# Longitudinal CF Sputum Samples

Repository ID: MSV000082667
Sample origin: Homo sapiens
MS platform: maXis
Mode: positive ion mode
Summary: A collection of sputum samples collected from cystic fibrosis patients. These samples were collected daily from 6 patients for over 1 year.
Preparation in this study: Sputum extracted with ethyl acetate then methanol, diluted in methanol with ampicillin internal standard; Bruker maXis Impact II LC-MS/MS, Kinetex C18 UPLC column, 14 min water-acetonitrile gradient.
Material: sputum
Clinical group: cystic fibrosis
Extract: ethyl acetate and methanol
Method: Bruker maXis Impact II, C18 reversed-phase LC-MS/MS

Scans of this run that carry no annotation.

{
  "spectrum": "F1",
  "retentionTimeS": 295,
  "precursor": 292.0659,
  "data": [[123.0024,9],[124.0096,2],[128.0647,8],[129.0726,17],[158.9777,100],[159.9829,7],[160.9752,59],[161.9785,3],[162.0244,3],[205.1026,3]]
}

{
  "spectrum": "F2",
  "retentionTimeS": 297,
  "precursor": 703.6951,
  "data": [[102.0580,15],[120.0834,65],[157.0587,14],[174.0904,19],[184.0748,21],[201.1547,16],[202.0835,93],[203.1527,16],[219.1494,15],[229.1528,36],[247.1437,24],[312.2035,15],[321.1622,18],[331.1410,27],[349.1505,100],[446.2654,16],[448.2207,37],[517.3112,14],[522.2922,17],[586.8140,24],[603.2739,20],[611.7924,38],[612.3121,15],[636.9968,28],[646.3462,20],[654.3378,37],[660.3572,43],[660.8622,21],[665.6683,21],[669.0084,20],[674.7076,15],[690.3373,21],[697.6887,32],[698.0291,51]]
}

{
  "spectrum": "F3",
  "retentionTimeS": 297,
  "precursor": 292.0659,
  "data": [[123.0012,7],[128.0647,8],[129.0733,13],[158.9784,100],[159.9824,10],[160.9753,54],[205.1021,4]]
}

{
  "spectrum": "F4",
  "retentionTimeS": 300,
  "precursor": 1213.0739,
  "data": [[138.0535,5],[168.0674,6],[187.1543,9],[215.1331,6],[246.1898,9],[274.9352,5],[275.0372,100],[275.0923,5],[276.0351,9],[277.0398,53],[278.0474,4],[279.0369,8],[292.1015,4],[294.0601,7],[366.1630,5],[397.2001,4],[465.2331,8],[473.2259,6],[507.2635,5],[624.3060,5],[700.3868,4],[784.4639,5],[820.9564,5],[842.3225,4],[922.0020,18],[974.5611,5],[981.9067,5],[1000.5241,4],[1055.5205,5],[1092.5656,5],[1129.4509,6],[1177.2020,4],[1210.0765,7],[1211.1418,4]]
}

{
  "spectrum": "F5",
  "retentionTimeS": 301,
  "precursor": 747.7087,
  "data": [[104.0570,16],[106.0510,7],[173.0784,5],[201.0710,11],[229.0634,9],[246.0919,41],[247.0925,8],[315.1125,9],[333.1243,24],[434.1855,6],[435.1698,17],[446.2654,6],[452.1847,6],[462.1805,14],[463.1539,6],[463.1764,7],[480.1884,10],[517.3083,5],[522.3005,7],[522.8029,6],[551.2605,5],[579.2612,6],[605.5432,5],[646.3536,6],[660.3592,8],[660.8568,7],[703.3599,16],[703.6978,6],[704.0233,5],[716.8942,5],[717.9029,8],[734.3691,5],[741.7002,14],[742.0383,15],[742.3662,11],[747.7089,100]]
}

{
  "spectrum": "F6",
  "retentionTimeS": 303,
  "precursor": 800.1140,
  "data": [[120.0781,10],[173.1294,17],[201.1248,28],[220.1387,15],[229.1538,15],[242.1163,10],[242.1481,17],[397.2390,24],[413.2009,11],[428.2138,13],[475.7718,16],[476.2889,11],[476.7777,24],[483.7733,10],[484.3051,11],[519.2920,11],[531.8237,10],[538.3231,11],[539.7999,10],[560.3041,100],[560.8022,43],[561.3055,15],[575.8503,15],[576.3297,19],[624.3290,20],[624.8278,29],[640.3685,17],[642.3436,12],[692.0345,10],[733.0651,13],[733.1204,18],[733.3937,17],[733.7369,13],[734.0615,10],[765.4110,14],[800.1113,25]]
}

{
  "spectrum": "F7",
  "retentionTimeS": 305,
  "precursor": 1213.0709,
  "data": [[129.0726,5],[158.9760,8],[179.0437,5],[188.1017,3],[204.0875,3],[241.0792,3],[274.0910,10],[275.0403,100],[275.0978,3],[275.1599,3],[276.0404,17],[277.0348,52],[278.0372,13],[278.0956,3],[279.0326,6],[279.1320,3],[280.0403,3],[292.0754,6],[293.0753,4],[294.0655,8],[295.0540,3],[351.0751,3],[366.1373,2],[468.0613,3],[658.2305,4],[696.7748,2],[711.8264,5],[775.9211,3],[785.8934,4],[922.0002,32],[922.9881,4],[978.6806,2],[1018.4846,3],[1046.6954,3],[1114.5101,4],[1138.4137,3]]
}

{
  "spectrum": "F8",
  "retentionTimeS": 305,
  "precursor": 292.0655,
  "data": [[123.0028,6],[128.0644,8],[129.0722,14],[158.9782,100],[159.9814,8],[160.9753,56],[205.1025,3]]
}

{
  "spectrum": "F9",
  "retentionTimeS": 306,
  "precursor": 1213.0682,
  "data": [[158.9736,9],[168.0716,6],[205.0870,5],[233.1224,3],[275.0378,100],[276.0447,14],[276.0765,3],[277.0374,54],[277.0721,3],[278.0385,7],[279.0333,4],[280.0372,5],[283.0953,4],[292.0685,19],[292.1234,4],[294.0584,3],[295.0646,7],[477.2206,3],[521.8218,3],[549.3508,4],[682.3462,3],[917.0937,3],[922.0130,17],[923.0225,4],[939.5569,3],[982.4450,5],[1086.3274,4],[1117.3224,4],[1144.8788,5],[1165.5040,4],[1170.8075,4],[1171.8352,4],[1178.0830,4],[1210.6661,8],[1211.1383,4],[1211.2194,4]]
}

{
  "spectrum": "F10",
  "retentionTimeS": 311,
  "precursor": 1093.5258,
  "data": [[187.1416,6],[204.0868,10],[205.1030,7],[244.1244,6],[297.1474,9],[337.1198,6],[348.1567,7],[373.1909,6],[452.7284,8],[470.2161,8],[552.2441,6],[588.3323,6],[644.0728,8],[695.3849,9],[717.2886,6],[871.5063,8],[873.4891,6],[873.8375,7],[889.0680,8],[894.3768,8],[901.8076,9],[926.9796,6],[939.1436,7],[943.9751,6],[955.9860,12],[956.4998,7],[958.4285,10],[1028.0632,7],[1048.5217,8],[1050.2385,8],[1057.8279,8],[1068.1565,8],[1084.0060,6],[1090.3938,8],[1091.2218,6],[1093.5249,100]]
}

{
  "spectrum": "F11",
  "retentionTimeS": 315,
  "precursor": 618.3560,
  "data": [[86.0997,46],[171.1162,16],[185.1452,18],[185.1709,23],[186.1696,19],[214.1628,17],[215.1405,21],[226.1627,19],[231.1671,100],[231.2083,22],[233.1611,25],[234.1317,17],[276.1678,22],[293.1919,19],[314.7878,18],[315.1435,18],[350.9590,18],[412.2568,18],[413.7247,21],[425.6846,16],[433.7220,17],[446.7322,31],[471.9453,17],[489.2312,16],[503.2650,32],[503.7730,20],[517.2517,19],[519.2185,22],[520.3491,16],[527.6942,22],[528.8708,17],[546.7841,21],[553.2940,17],[615.8328,18],[616.3231,18],[616.3821,16]]
}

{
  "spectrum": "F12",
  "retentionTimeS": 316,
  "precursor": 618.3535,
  "data": [[97.0310,52],[101.0754,68],[120.0863,100],[130.0642,46],[132.1037,61],[136.0750,44],[143.0882,43],[171.0851,48],[173.0519,44],[213.1644,67],[231.1690,57],[234.1282,61],[240.0683,44],[341.2116,61],[390.1665,76],[391.1867,48],[393.2092,61],[433.1713,46],[446.7277,87],[447.2350,41],[455.0967,42],[456.2221,48],[473.2333,54],[490.7535,45],[503.2863,82],[514.7336,79],[519.2087,48],[528.3050,40],[551.7878,46],[600.3287,41],[615.9603,56]]
}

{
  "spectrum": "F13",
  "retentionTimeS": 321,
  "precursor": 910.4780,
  "data": [[120.0846,10],[136.0796,15],[216.1021,57],[229.1547,13],[253.1192,100],[254.1228,33],[270.1802,12],[366.2020,12],[453.2399,20],[566.3239,25],[567.3124,10],[630.8214,11],[665.3846,35],[686.8770,18],[687.8745,12],[721.3830,12],[730.3997,25],[736.4221,16],[777.3572,16],[777.9214,50],[778.4169,58],[779.4777,12],[786.9221,21],[787.9145,12],[832.0005,12],[848.3951,20],[859.4559,12],[868.4528,47],[868.9495,40],[869.4511,35],[904.8236,12],[907.5056,54],[907.8434,48],[908.1685,42],[908.4894,39],[908.8417,32]]
}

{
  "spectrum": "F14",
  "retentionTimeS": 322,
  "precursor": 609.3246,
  "data": [[98.0271,13],[102.0603,9],[120.0813,8],[136.0777,100],[160.0904,8],[165.0900,9],[188.1034,30],[216.0970,29],[236.0938,11],[253.1218,43],[275.0449,9],[301.1422,9],[364.1903,12],[364.9778,8],[368.2007,11],[373.7132,9],[389.1837,9],[395.2553,14],[422.2295,10],[437.2107,8],[463.1955,16],[472.2363,16],[473.2459,12],[481.3011,8],[484.2959,8],[515.2307,9],[517.7168,9],[524.7928,8],[534.2629,12],[559.3372,8],[571.7836,10],[580.7913,13],[583.0101,9],[594.3734,10],[604.6636,9],[605.7269,11]]
}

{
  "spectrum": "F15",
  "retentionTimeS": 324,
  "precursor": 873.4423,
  "data": [[127.0885,4],[175.0903,5],[203.0849,4],[215.1362,3],[260.1102,10],[302.1522,2],[328.1613,2],[345.1905,11],[346.2002,3],[373.1919,13],[374.1828,4],[375.2046,4],[425.1639,3],[428.2375,3],[446.2651,4],[504.2331,4],[504.2568,4],[517.3084,2],[522.2850,2],[618.2761,4],[660.3652,3],[774.4045,3],[785.3893,3],[804.4135,3],[804.7407,5],[805.0857,3],[831.4339,4],[852.3802,2],[865.4260,2],[870.1284,2],[871.4366,73],[871.7672,100]]
}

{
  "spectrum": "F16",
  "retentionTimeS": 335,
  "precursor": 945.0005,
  "data": [[113.0242,77],[187.1070,40],[245.1153,47],[246.1241,40],[339.1303,45],[349.0042,47],[370.2207,51],[456.2601,42],[492.2729,46],[586.2770,51],[614.3334,56],[625.3005,44],[662.3771,48],[704.6153,42],[705.3417,50],[711.3234,55],[772.0871,55],[779.5908,66],[799.1213,60],[803.8488,44],[804.9154,45],[821.3730,58],[851.4721,50],[860.4408,66],[869.6790,47],[876.7482,59],[878.7596,58],[886.2579,49],[898.5513,44],[920.2576,47],[924.9384,50],[940.4590,43],[942.0355,52],[942.2651,51],[943.4261,47],[944.9904,100]]
}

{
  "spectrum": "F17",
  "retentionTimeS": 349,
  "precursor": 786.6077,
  "data": [[152.0290,4],[159.0945,7],[181.0637,6],[184.0740,43],[229.1473,5],[235.1207,5],[261.1609,4],[265.2739,4],[279.0915,6],[315.1876,4],[339.2973,5],[341.3216,4],[407.1766,5],[417.2352,4],[446.3333,4],[462.2994,5],[526.3171,5],[533.7504,6],[541.9684,4],[591.5759,5],[601.3809,4],[601.5086,4],[603.5258,23],[604.5347,26],[605.5477,100],[606.5535,16],[610.5576,4],[621.2761,4],[654.3859,4],[658.0106,4],[702.0047,5],[708.8719,4],[727.5850,7],[772.0482,6],[783.5531,5],[784.5814,6]]
}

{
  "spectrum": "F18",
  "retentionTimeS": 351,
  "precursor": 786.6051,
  "data": [[104.0552,5],[136.0818,5],[184.0739,69],[185.0397,4],[185.0716,6],[214.1578,5],[227.1138,4],[229.1244,4],[243.1388,6],[267.1197,5],[267.2711,5],[307.1380,4],[339.2899,7],[340.3097,6],[341.2994,5],[399.1589,5],[401.1660,4],[423.2246,5],[436.7556,6],[439.2303,5],[477.7378,5],[485.7262,4],[568.8083,5],[570.2925,4],[603.5332,49],[604.5222,17],[604.6005,6],[605.5488,100],[606.5521,11],[617.3714,5],[684.9952,6],[686.0482,4],[733.8065,6],[762.4063,4],[784.2230,4],[786.6015,8]]
}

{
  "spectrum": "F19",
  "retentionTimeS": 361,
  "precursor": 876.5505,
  "data": [[142.9011,9],[155.0826,10],[231.1723,8],[249.1831,8],[265.1276,9],[265.2725,14],[307.1438,12],[309.1458,10],[313.2805,9],[343.1937,9],[437.1987,29],[438.1949,14],[461.1868,7],[462.3400,100],[463.2436,8],[463.3422,36],[502.3059,7],[502.9060,9],[546.3399,8],[565.2819,8],[575.3350,8],[655.4255,9],[698.7869,8],[722.4066,15],[728.5663,8],[778.4293,8],[794.4415,11],[804.7681,15],[816.7797,9],[827.3919,8],[833.4395,15],[833.7609,7],[833.8745,8],[872.4646,13],[872.8132,17],[874.4332,8]]
}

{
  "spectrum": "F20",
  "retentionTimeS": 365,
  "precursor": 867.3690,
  "data": [[437.1897,5],[453.1659,100],[454.1688,30],[455.1651,15],[456.1719,3],[606.5594,3]]
}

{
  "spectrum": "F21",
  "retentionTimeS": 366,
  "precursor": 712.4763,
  "data": [[120.0870,3],[135.0835,3],[145.0842,2],[191.1795,3],[250.2533,5],[262.2530,6],[280.2633,100],[281.2645,16],[298.2755,5],[304.1685,2],[305.2038,2],[437.1913,17],[438.1955,6],[439.1927,2],[453.1580,2],[499.7769,2],[548.2777,2]]
}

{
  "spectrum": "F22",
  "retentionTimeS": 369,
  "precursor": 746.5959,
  "data": [[110.0729,4],[136.0778,5],[157.1310,4],[158.0850,6],[173.1442,5],[177.1039,4],[184.0741,100],[185.0774,6],[207.1165,5],[235.1196,5],[242.0100,4],[303.1865,4],[310.3092,4],[310.6780,4],[314.6632,6],[337.2502,4],[339.2857,4],[359.0656,4],[385.2693,9],[389.2067,4],[396.2442,5],[397.0435,4],[416.2305,5],[437.1837,6],[544.0980,5],[586.3264,6],[603.5237,11],[603.5497,10],[604.5407,8],[605.5504,18],[606.5532,13],[649.3799,4],[678.8881,4],[710.7246,7],[739.7978,5],[746.6000,6]]
}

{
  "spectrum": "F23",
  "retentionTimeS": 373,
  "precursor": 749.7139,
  "data": [[89.0748,7],[101.0786,8],[118.0901,7],[136.0775,7],[162.0811,7],[184.0744,100],[185.0788,9],[215.1369,9],[228.1308,8],[249.1587,15],[258.1524,6],[277.1558,17],[340.2945,9],[343.2249,7],[348.1973,9],[361.2760,22],[363.1405,7],[363.2885,8],[389.2978,8],[392.2939,13],[437.1943,9],[501.2961,7],[519.2869,9],[563.5480,8],[598.9760,8],[605.5529,33],[606.5605,22],[607.5530,8],[609.5063,7],[611.5422,23],[648.3248,7],[690.9792,7],[712.0441,9],[746.5975,33],[747.6102,11],[748.1382,8]]
}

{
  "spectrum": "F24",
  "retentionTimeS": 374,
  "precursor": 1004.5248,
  "data": [[104.0562,6],[136.0791,16],[137.0828,8],[187.1425,7],[268.1157,6],[283.1274,58],[284.1203,8],[295.1094,18],[343.1960,14],[396.1498,13],[414.1671,100],[415.1666,23],[444.2442,5],[478.2906,6],[513.2358,35],[514.2377,22],[515.2339,7],[664.3718,6],[701.2939,9],[702.3057,7],[774.9161,6],[866.4609,7],[866.8054,17],[867.1549,8],[910.1265,5],[910.1611,6],[910.8038,6],[911.1542,5],[911.9921,8],[948.0051,6],[964.5119,13],[964.8395,17],[965.1636,13],[971.5093,5],[998.5313,6],[999.1899,9]]
}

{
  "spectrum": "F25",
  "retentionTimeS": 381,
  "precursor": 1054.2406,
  "data": [[195.1128,7],[212.1027,10],[227.1033,6],[230.1090,5],[344.1870,6],[358.1705,100],[359.1731,17],[379.2236,8],[450.2567,5],[471.2515,14],[472.2657,5],[494.3317,7],[596.8811,7],[671.5506,5],[725.3777,7],[752.5710,6],[771.6352,5],[776.3889,6],[789.9465,8],[794.4518,5],[828.5001,7],[836.4615,5],[846.4276,5],[864.2007,6],[871.9452,6],[892.8837,5],[921.4901,6],[922.0027,7],[923.2258,5],[973.8518,5],[976.1945,7],[1010.4667,7],[1011.8617,6],[1019.8014,7],[1048.5745,7],[1050.5724,5]]
}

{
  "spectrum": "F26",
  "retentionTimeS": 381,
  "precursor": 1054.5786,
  "data": [[147.0780,7],[212.1142,7],[220.0746,8],[230.1541,8],[297.2005,6],[341.1395,10],[344.2008,9],[358.1318,6],[358.1711,100],[359.1937,9],[384.8804,8],[454.2355,8],[471.2467,13],[472.3033,5],[480.3014,7],[541.3544,6],[548.4753,7],[585.3463,7],[586.3470,9],[714.2851,7],[738.7742,9],[742.7281,7],[768.6066,6],[790.5640,6],[857.4683,7],[858.2708,6],[896.3986,6],[926.9453,9],[928.8078,8],[968.9297,6],[982.9851,7],[1017.4995,5],[1032.0254,6],[1051.5381,7],[1052.1470,5],[1054.5740,10]]
}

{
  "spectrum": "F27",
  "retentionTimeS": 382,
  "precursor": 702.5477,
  "data": [[110.0753,6],[135.1209,6],[138.0668,5],[184.0744,100],[185.0789,5],[191.1900,5],[226.0819,5],[241.1064,9],[267.1263,8],[280.2753,6],[288.2807,10],[303.1299,6],[308.0994,6],[337.2722,15],[338.2775,13],[339.2873,58],[340.2824,9],[356.2744,6],[390.2794,5],[420.1922,9],[433.2691,6],[443.2684,5],[468.1764,6],[501.8712,6],[507.2707,5],[523.1819,6],[541.2643,6],[544.8610,5],[563.1674,6],[611.1298,7],[614.3115,5],[646.1240,7],[664.3586,5],[681.2045,5],[684.6883,6],[695.4765,7]]
}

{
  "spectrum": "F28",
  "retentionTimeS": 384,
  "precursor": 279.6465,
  "data": [[86.0993,15],[121.0218,13],[123.1158,9],[125.0020,16],[131.0098,13],[133.0659,12],[136.9357,16],[140.9594,9],[149.0096,14],[154.9420,8],[158.0413,8],[159.0348,14],[162.9677,10],[163.0757,8],[165.0124,8],[166.0649,11],[167.0273,9],[169.0616,12],[173.0156,10],[179.0220,9],[180.9636,9],[181.0262,23],[183.0564,8],[184.0735,100],[187.0716,11],[190.9688,19],[190.9968,9],[200.1127,8],[206.9360,11],[216.9515,10],[216.9845,9],[229.0045,9],[240.1031,31],[240.1585,10],[259.1255,13],[273.1432,14]]
}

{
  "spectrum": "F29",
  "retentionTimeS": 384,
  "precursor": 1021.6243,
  "data": [[86.1019,2],[125.0062,2],[184.0755,46],[185.0772,5],[361.2693,3],[484.2804,2],[502.3099,4],[520.3376,100],[521.3438,30],[522.3428,4],[524.2708,8],[542.3240,11],[543.3152,7],[558.2988,2],[697.0988,2]]
}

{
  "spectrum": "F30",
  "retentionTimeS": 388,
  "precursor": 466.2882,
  "data": [[93.0701,4],[96.0914,3],[97.1034,5],[101.0992,5],[104.1085,4],[107.0874,9],[109.1024,5],[111.0890,7],[115.0750,6],[121.1024,4],[123.1204,6],[124.0185,4],[128.1126,4],[135.1180,11],[138.0414,4],[140.0656,4],[149.1363,7],[181.0808,5],[183.9893,4],[184.0703,4],[190.9602,5],[228.9814,6],[242.9499,4],[251.2398,6],[268.1208,4],[281.0542,5],[294.2998,4],[307.9940,5],[316.9944,4],[325.2719,100],[326.2764,20],[343.1895,4],[365.2693,5],[366.2624,4],[411.1339,4],[424.3490,4]]
}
